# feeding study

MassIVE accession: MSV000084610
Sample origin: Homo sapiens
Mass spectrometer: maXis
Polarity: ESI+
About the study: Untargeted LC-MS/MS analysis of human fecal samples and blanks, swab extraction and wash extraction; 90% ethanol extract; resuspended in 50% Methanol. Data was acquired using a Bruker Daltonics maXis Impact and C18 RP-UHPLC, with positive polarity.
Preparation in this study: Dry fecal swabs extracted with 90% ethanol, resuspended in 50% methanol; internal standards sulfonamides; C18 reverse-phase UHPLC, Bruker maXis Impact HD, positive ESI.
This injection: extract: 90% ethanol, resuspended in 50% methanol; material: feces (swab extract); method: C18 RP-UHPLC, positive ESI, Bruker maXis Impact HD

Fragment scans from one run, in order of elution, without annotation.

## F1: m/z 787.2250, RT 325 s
80.054: 12%
87.044: 11%
89.060: 45%
102.067: 45%
117.092: 17%
124.080: 38%
133.086: 100%
144.076: 16%
155.100: 15%
166.088: 16%
168.106: 16%
177.112: 64%
180.102: 26%
199.096: 10%
210.117: 13%
221.136: 18%
283.111: 11%
785.383: 10%

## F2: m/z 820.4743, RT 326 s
73.029: 8%
80.055: 12%
87.044: 12%
89.060: 57%
102.067: 22%
124.080: 25%
131.069: 7%
133.086: 100%
144.077: 12%
146.093: 18%
155.098: 11%
166.090: 19%
168.107: 7%
177.112: 58%
188.104: 9%
210.116: 9%
221.138: 14%
820.466: 15%

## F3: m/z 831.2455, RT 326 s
73.027: 9%
80.054: 13%
87.044: 17%
89.059: 60%
102.067: 25%
117.091: 9%
124.080: 29%
131.069: 8%
133.085: 100%
134.088: 8%
144.075: 19%
146.093: 21%
155.097: 12%
166.089: 13%
175.094: 9%
177.111: 49%
188.102: 12%
221.135: 16%

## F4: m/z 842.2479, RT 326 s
73.028: 7%
80.054: 7%
87.044: 15%
89.060: 57%
102.067: 22%
124.080: 29%
131.070: 9%
133.085: 100%
144.076: 14%
146.093: 22%
155.099: 12%
166.089: 14%
168.106: 7%
175.093: 7%
177.111: 54%
188.103: 9%
221.136: 14%
232.129: 8%

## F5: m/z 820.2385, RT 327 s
73.027: 9%
80.055: 10%
87.043: 16%
89.060: 41%
102.068: 19%
124.080: 32%
133.085: 100%
144.076: 19%
146.093: 22%
155.098: 12%
166.090: 11%
168.105: 10%
177.111: 53%
180.102: 10%
221.137: 13%
303.166: 7%
453.332: 55%
454.336: 20%

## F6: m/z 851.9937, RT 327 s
80.054: 10%
87.044: 15%
89.060: 53%
102.067: 29%
113.059: 8%
117.090: 10%
124.080: 33%
131.070: 11%
133.085: 100%
144.076: 13%
146.093: 23%
155.099: 17%
166.090: 15%
168.106: 10%
175.094: 7%
177.111: 54%
188.103: 11%
221.137: 11%

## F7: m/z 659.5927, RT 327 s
73.028: 17%
80.055: 16%
87.044: 11%
89.059: 67%
102.067: 33%
124.080: 41%
131.070: 6%
133.085: 100%
134.086: 6%
144.076: 18%
146.093: 14%
155.098: 15%
166.089: 16%
177.111: 49%
180.101: 8%
188.101: 7%
221.137: 13%
657.360: 7%

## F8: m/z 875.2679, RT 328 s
73.028: 10%
87.044: 13%
89.060: 52%
102.067: 22%
124.080: 29%
131.070: 9%
133.085: 100%
144.076: 18%
146.093: 23%
155.098: 10%
166.090: 12%
168.105: 7%
175.094: 7%
177.111: 52%
178.115: 7%
188.101: 9%
210.115: 10%
221.137: 16%

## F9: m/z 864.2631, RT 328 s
89.059: 51%
102.067: 25%
124.080: 24%
131.069: 8%
133.085: 100%
134.087: 7%
144.076: 18%
146.093: 19%
155.099: 14%
166.089: 21%
168.104: 9%
175.094: 11%
177.111: 45%
188.102: 11%
210.113: 8%
221.136: 12%
487.337: 17%
567.300: 16%

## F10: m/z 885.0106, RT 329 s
87.043: 17%
89.059: 50%
102.067: 19%
117.091: 16%
124.079: 33%
133.085: 100%
144.076: 19%
146.093: 29%
155.098: 10%
166.088: 17%
175.095: 11%
177.111: 71%
188.101: 14%
221.136: 15%
487.338: 18%
567.295: 17%
881.477: 16%
883.482: 18%

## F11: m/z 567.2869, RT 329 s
175.145: 5%
189.160: 4%
235.165: 5%
317.205: 7%
487.332: 100%
488.335: 34%
489.337: 6%
567.286: 13%

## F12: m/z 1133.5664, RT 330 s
487.332: 100%
488.335: 31%
489.339: 5%
567.287: 62%
568.291: 19%
569.288: 6%
973.656: 5%
974.663: 4%

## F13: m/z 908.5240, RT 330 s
87.042: 15%
89.058: 54%
102.065: 15%
113.057: 12%
124.078: 28%
131.069: 8%
133.084: 100%
144.074: 10%
146.092: 22%
155.097: 14%
166.086: 35%
168.103: 12%
175.095: 10%
177.109: 57%
188.100: 10%
221.135: 13%
487.333: 14%
567.290: 13%

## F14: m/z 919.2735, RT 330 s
87.043: 15%
89.058: 53%
102.065: 20%
124.078: 24%
133.084: 100%
144.073: 20%
146.091: 18%
155.096: 14%
168.102: 12%
175.096: 9%
177.109: 60%
180.098: 10%
188.099: 11%
221.133: 18%
232.122: 9%
353.222: 12%
502.248: 9%
628.320: 10%

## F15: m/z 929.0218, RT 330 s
80.053: 8%
87.042: 17%
89.058: 49%
102.066: 17%
117.088: 12%
124.078: 30%
131.068: 9%
133.083: 100%
144.075: 13%
146.091: 19%
155.096: 16%
166.086: 16%
168.102: 9%
175.094: 8%
177.109: 59%
221.132: 17%
232.124: 10%
487.337: 10%

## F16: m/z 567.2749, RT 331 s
89.056: 7%
102.064: 4%
124.076: 4%
133.080: 11%
144.071: 4%
166.084: 3%
175.141: 6%
177.105: 6%
180.094: 3%
189.156: 4%
235.160: 4%
317.199: 7%
423.307: 3%
469.315: 5%
487.322: 100%
488.325: 33%
489.329: 5%
567.274: 18%

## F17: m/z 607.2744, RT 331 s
73.025: 19%
80.051: 18%
87.040: 11%
89.056: 77%
102.064: 46%
124.075: 36%
133.081: 100%
144.070: 19%
146.088: 21%
166.081: 24%
168.097: 17%
177.105: 55%
289.143: 25%
365.174: 80%
366.177: 18%
393.168: 89%
394.171: 14%
484.224: 21%

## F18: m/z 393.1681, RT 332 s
133.095: 16%
135.111: 17%
138.048: 16%
147.111: 19%
149.125: 16%
161.125: 18%
196.035: 16%
203.137: 23%
238.045: 29%
243.036: 15%
244.158: 16%
246.177: 17%
280.125: 25%
282.141: 38%
322.135: 15%
365.174: 100%
366.177: 20%
393.173: 39%

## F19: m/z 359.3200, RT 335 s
95.084: 13%
107.084: 9%
109.099: 13%
119.083: 11%
133.098: 12%
135.115: 15%
147.114: 14%
149.130: 12%
161.129: 11%
175.146: 12%
187.145: 7%
201.161: 13%
215.176: 10%
240.228: 100%
241.232: 12%
247.164: 7%
275.197: 7%
357.271: 21%

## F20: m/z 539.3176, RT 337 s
89.060: 7%
123.040: 8%
123.079: 7%
126.090: 7%
133.085: 11%
162.110: 100%
163.112: 8%
180.102: 6%
181.083: 9%
229.131: 14%
275.136: 7%
289.152: 32%
290.154: 7%
291.162: 6%
354.214: 8%
414.237: 38%
415.239: 12%
483.213: 13%

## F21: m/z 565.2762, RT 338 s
89.059: 7%
119.084: 6%
121.100: 5%
133.086: 6%
173.130: 8%
175.145: 7%
189.161: 9%
217.157: 10%
235.165: 8%
317.207: 11%
439.312: 5%
485.320: 25%
486.326: 8%
487.335: 76%
488.338: 20%
519.276: 6%
563.348: 6%
565.276: 100%

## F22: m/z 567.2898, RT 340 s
133.099: 14%
173.130: 20%
175.145: 23%
187.146: 60%
189.162: 21%
205.156: 15%
215.140: 30%
233.150: 53%
237.147: 15%
243.136: 20%
261.145: 17%
451.314: 17%
469.327: 15%
487.335: 100%
488.338: 33%
549.283: 17%
565.276: 39%
567.291: 88%

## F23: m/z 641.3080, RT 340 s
133.084: 6%
177.111: 5%
180.101: 6%
301.152: 100%
302.155: 21%
303.131: 9%
303.161: 5%
329.147: 10%
413.170: 7%
419.219: 4%
429.160: 34%
430.164: 9%
431.174: 38%
432.175: 6%
516.227: 79%
517.232: 21%
518.230: 5%
639.313: 5%

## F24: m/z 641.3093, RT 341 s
102.067: 7%
123.040: 9%
133.084: 14%
177.110: 7%
181.083: 8%
209.077: 11%
301.151: 100%
302.151: 16%
303.159: 8%
323.146: 8%
329.145: 12%
413.164: 9%
429.159: 34%
430.164: 9%
431.175: 44%
516.227: 54%
517.230: 19%
641.309: 10%

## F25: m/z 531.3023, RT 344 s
85.028: 28%
123.040: 7%
123.079: 7%
130.048: 10%
137.055: 6%
144.098: 9%
162.110: 10%
181.082: 10%
189.162: 6%
193.080: 8%
197.076: 9%
207.173: 13%
237.109: 6%
255.118: 9%
309.203: 50%
310.205: 10%
402.261: 7%
531.302: 100%

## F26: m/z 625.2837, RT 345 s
343.162: 12%
344.169: 15%
345.175: 7%
393.965: 4%
468.243: 3%
470.257: 7%
477.983: 4%
530.151: 3%
532.165: 4%
539.999: 13%
558.011: 4%
593.324: 3%
595.339: 4%
622.020: 100%
623.023: 26%

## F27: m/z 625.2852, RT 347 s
343.161: 16%
344.168: 11%
345.175: 8%
393.966: 4%
470.260: 9%
471.261: 3%
477.981: 5%
507.302: 4%
530.154: 3%
532.165: 6%
534.165: 3%
540.000: 11%
558.009: 5%
593.323: 4%
595.341: 7%
622.021: 100%
623.024: 22%

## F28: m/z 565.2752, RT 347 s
119.084: 3%
173.130: 9%
175.146: 9%
187.146: 4%
189.161: 6%
217.156: 5%
235.165: 5%
263.160: 4%
317.208: 4%
329.101: 4%
403.295: 3%
421.306: 5%
439.314: 4%
467.310: 11%
485.320: 17%
486.325: 7%
519.269: 5%
565.276: 100%

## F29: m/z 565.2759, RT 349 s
119.084: 5%
133.100: 4%
159.114: 5%
173.130: 11%
175.146: 11%
187.147: 5%
189.162: 9%
217.157: 8%
235.166: 5%
263.162: 5%
317.207: 6%
329.100: 4%
421.303: 7%
467.308: 13%
468.315: 4%
485.320: 20%
486.325: 6%
565.276: 100%

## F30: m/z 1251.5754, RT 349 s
470.258: 6%
591.309: 8%
592.314: 4%
593.325: 54%
594.329: 22%
595.341: 100%
596.344: 38%
597.347: 8%
655.239: 8%
657.245: 9%
658.249: 4%
659.245: 6%
661.248: 3%

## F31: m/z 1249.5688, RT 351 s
470.258: 6%
593.325: 37%
594.328: 15%
595.341: 100%
596.345: 33%
597.347: 6%
655.238: 4%
657.250: 8%
659.248: 5%

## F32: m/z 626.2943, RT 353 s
343.160: 23%
344.169: 43%
345.176: 72%
346.181: 16%
407.087: 24%
409.084: 13%
425.097: 14%
470.258: 100%
471.262: 23%
532.168: 39%
533.169: 11%
534.167: 23%
536.167: 11%
593.329: 15%
595.341: 53%
596.343: 16%
623.024: 47%
624.024: 11%

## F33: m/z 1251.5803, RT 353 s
470.258: 8%
593.324: 38%
594.329: 16%
595.341: 100%
596.343: 40%
597.347: 8%
655.238: 4%
657.248: 8%
658.250: 3%
659.247: 5%

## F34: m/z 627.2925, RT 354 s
343.160: 12%
344.169: 26%
345.176: 76%
346.178: 17%
407.088: 26%
409.086: 16%
411.087: 9%
425.099: 14%
470.259: 100%
471.262: 29%
532.170: 47%
533.175: 13%
534.168: 31%
535.170: 14%
536.168: 20%
593.324: 9%
595.341: 65%
596.343: 23%

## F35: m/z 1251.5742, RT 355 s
470.259: 6%
593.326: 15%
594.329: 6%
595.341: 100%
596.345: 37%
597.348: 7%
657.252: 6%
659.250: 4%

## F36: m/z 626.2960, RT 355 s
166.084: 8%
344.170: 15%
345.177: 94%
346.180: 20%
407.089: 27%
409.086: 20%
411.085: 10%
425.099: 17%
470.259: 100%
471.262: 32%
532.170: 45%
533.175: 15%
534.168: 26%
535.171: 9%
536.170: 18%
595.341: 55%
596.346: 21%
623.023: 26%

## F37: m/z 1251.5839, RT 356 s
470.258: 7%
593.326: 12%
594.329: 5%
595.341: 100%
596.344: 38%
597.347: 8%
657.252: 7%
659.252: 4%

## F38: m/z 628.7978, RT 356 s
123.041: 9%
344.169: 22%
345.176: 86%
346.181: 20%
407.089: 23%
409.088: 13%
425.100: 19%
427.099: 14%
429.096: 10%
470.259: 100%
471.261: 30%
532.171: 49%
533.178: 14%
534.169: 28%
535.166: 10%
536.170: 19%
595.341: 56%
596.341: 21%

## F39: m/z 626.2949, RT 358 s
345.176: 69%
346.180: 15%
407.088: 21%
409.087: 16%
411.086: 9%
425.099: 13%
427.098: 9%
466.229: 9%
470.258: 100%
471.262: 27%
532.171: 45%
533.173: 11%
534.168: 23%
535.169: 11%
536.168: 17%
595.341: 56%
596.344: 22%
623.023: 25%

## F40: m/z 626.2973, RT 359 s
344.171: 10%
345.177: 68%
346.180: 14%
407.089: 25%
409.087: 13%
425.099: 15%
466.228: 11%
470.260: 100%
471.263: 28%
532.172: 37%
533.173: 14%
534.170: 21%
535.170: 12%
536.170: 14%
595.340: 52%
596.343: 20%
623.024: 49%
624.027: 13%

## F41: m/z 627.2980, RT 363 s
123.039: 18%
181.081: 15%
345.178: 75%
363.102: 14%
407.093: 15%
409.085: 12%
425.103: 15%
427.094: 13%
466.228: 21%
470.259: 100%
471.262: 27%
532.173: 45%
534.171: 28%
536.169: 15%
595.341: 64%
596.345: 30%
624.023: 28%
625.345: 13%

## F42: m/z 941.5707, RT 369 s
355.262: 4%
373.270: 8%
391.280: 5%
453.331: 17%
454.337: 5%
471.343: 6%
551.298: 100%
552.302: 37%
553.301: 13%

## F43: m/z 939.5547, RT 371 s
453.332: 13%
454.336: 4%
471.344: 3%
551.298: 100%
552.302: 34%
553.301: 9%

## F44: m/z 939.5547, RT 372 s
453.332: 12%
454.335: 4%
471.343: 5%
551.298: 100%
552.301: 35%
553.299: 10%

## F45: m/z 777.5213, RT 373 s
123.041: 6%
197.076: 4%
255.118: 3%
325.249: 40%
326.252: 9%
335.236: 5%
353.245: 17%
354.247: 7%
371.255: 100%
372.259: 30%
373.266: 5%
389.264: 19%
390.268: 7%
453.332: 6%
551.298: 10%
552.301: 4%

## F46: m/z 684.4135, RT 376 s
123.041: 7%
137.055: 4%
162.111: 100%
163.114: 10%
180.103: 3%
181.080: 3%
195.097: 3%
237.106: 4%
295.112: 3%
398.228: 15%
399.234: 5%
500.257: 10%
501.262: 4%
625.338: 5%
682.399: 6%
684.414: 26%

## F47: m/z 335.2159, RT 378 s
95.087: 7%
101.059: 14%
109.064: 13%
109.100: 11%
111.042: 9%
119.085: 10%
121.100: 9%
123.079: 16%
139.003: 8%
165.089: 9%
205.116: 8%
235.126: 8%
275.131: 8%
277.139: 15%
279.117: 14%
279.155: 10%
333.151: 51%
335.217: 100%

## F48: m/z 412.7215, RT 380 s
95.047: 7%
109.101: 8%
119.084: 24%
123.040: 7%
125.004: 100%
126.006: 8%
135.079: 7%
145.101: 8%
147.115: 7%
157.100: 7%
180.100: 40%
209.076: 17%
213.163: 7%
285.183: 7%
305.166: 13%
307.178: 8%
317.165: 8%
319.180: 17%

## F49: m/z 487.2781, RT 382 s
103.037: 3%
162.111: 100%
163.113: 11%
326.175: 4%
428.206: 10%

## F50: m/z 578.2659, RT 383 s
335.214: 3%
379.202: 9%
407.196: 100%
408.198: 21%
409.195: 7%
533.207: 10%
534.209: 4%

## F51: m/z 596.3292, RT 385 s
123.040: 6%
142.938: 34%
162.110: 100%
163.115: 10%
179.101: 3%
181.082: 6%
195.098: 4%
209.075: 4%
237.106: 5%
251.123: 4%
279.119: 4%
281.134: 4%
295.146: 4%
335.212: 5%
337.101: 12%
338.106: 4%
515.305: 5%
537.260: 5%

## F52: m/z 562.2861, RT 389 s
97.063: 8%
109.062: 10%
113.059: 11%
123.040: 19%
137.056: 9%
181.081: 12%
197.077: 11%
209.076: 10%
255.119: 13%
267.118: 9%
329.150: 13%
330.153: 26%
331.160: 14%
337.107: 9%
377.188: 11%
437.201: 44%
523.291: 10%
562.286: 100%

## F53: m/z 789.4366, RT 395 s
162.111: 100%
163.113: 10%
180.100: 5%
438.189: 14%
439.193: 4%
730.365: 13%
731.365: 6%
789.435: 16%

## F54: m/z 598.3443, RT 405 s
123.041: 25%
123.079: 17%
162.111: 100%
163.075: 12%
163.113: 11%
179.103: 10%
181.082: 11%
193.082: 10%
209.075: 13%
223.093: 16%
237.108: 22%
251.121: 13%
279.119: 10%
293.133: 13%
295.150: 15%
323.146: 12%
341.157: 10%
539.270: 9%

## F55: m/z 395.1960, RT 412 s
95.084: 15%
121.060: 11%
123.081: 12%
137.094: 10%
161.131: 15%
171.032: 15%
193.082: 12%
195.096: 11%
207.099: 10%
209.074: 11%
223.093: 10%
236.144: 14%
237.111: 9%
282.149: 100%
283.154: 27%
284.146: 9%
349.189: 13%
393.207: 21%

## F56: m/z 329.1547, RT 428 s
88.076: 45%
106.086: 57%
107.083: 78%
109.064: 82%
109.101: 86%
121.100: 79%
123.041: 92%
123.080: 98%
125.097: 45%
135.078: 61%
137.055: 45%
137.096: 46%
139.073: 79%
153.051: 44%
163.149: 46%
183.061: 61%
255.119: 49%
312.329: 100%

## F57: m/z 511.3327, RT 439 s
97.061: 9%
99.043: 13%
109.100: 10%
123.040: 17%
123.081: 11%
137.057: 10%
139.074: 9%
149.131: 12%
155.009: 17%
173.018: 15%
209.079: 13%
237.107: 10%
247.057: 9%
267.117: 18%
269.134: 9%
339.285: 100%
340.292: 21%
471.345: 22%

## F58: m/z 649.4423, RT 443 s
123.041: 4%
123.080: 2%
137.057: 2%
157.087: 2%
169.085: 2%
181.079: 3%
197.076: 3%
211.093: 2%
223.092: 3%
235.126: 3%
237.109: 3%
253.100: 2%
255.117: 3%
267.116: 2%
295.150: 2%
309.128: 2%
329.152: 2%
649.443: 100%

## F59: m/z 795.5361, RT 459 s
115.078: 1%
123.040: 2%
137.056: 2%
151.074: 1%
181.084: 1%
195.096: 1%
197.076: 1%
209.075: 2%
211.093: 2%
253.105: 1%
255.115: 1%
269.133: 1%
295.146: 1%
329.155: 1%
345.152: 1%
403.193: 1%
415.190: 1%
795.536: 100%

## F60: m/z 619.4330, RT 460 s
123.040: 1%
181.082: 1%
197.078: 1%
209.076: 1%
255.117: 1%
289.943: 1%
329.155: 1%
331.951: 1%
351.955: 1%
393.965: 2%
413.969: 1%
415.968: 2%
455.983: 2%
475.988: 2%
477.984: 4%
540.000: 11%
558.014: 3%
619.433: 100%
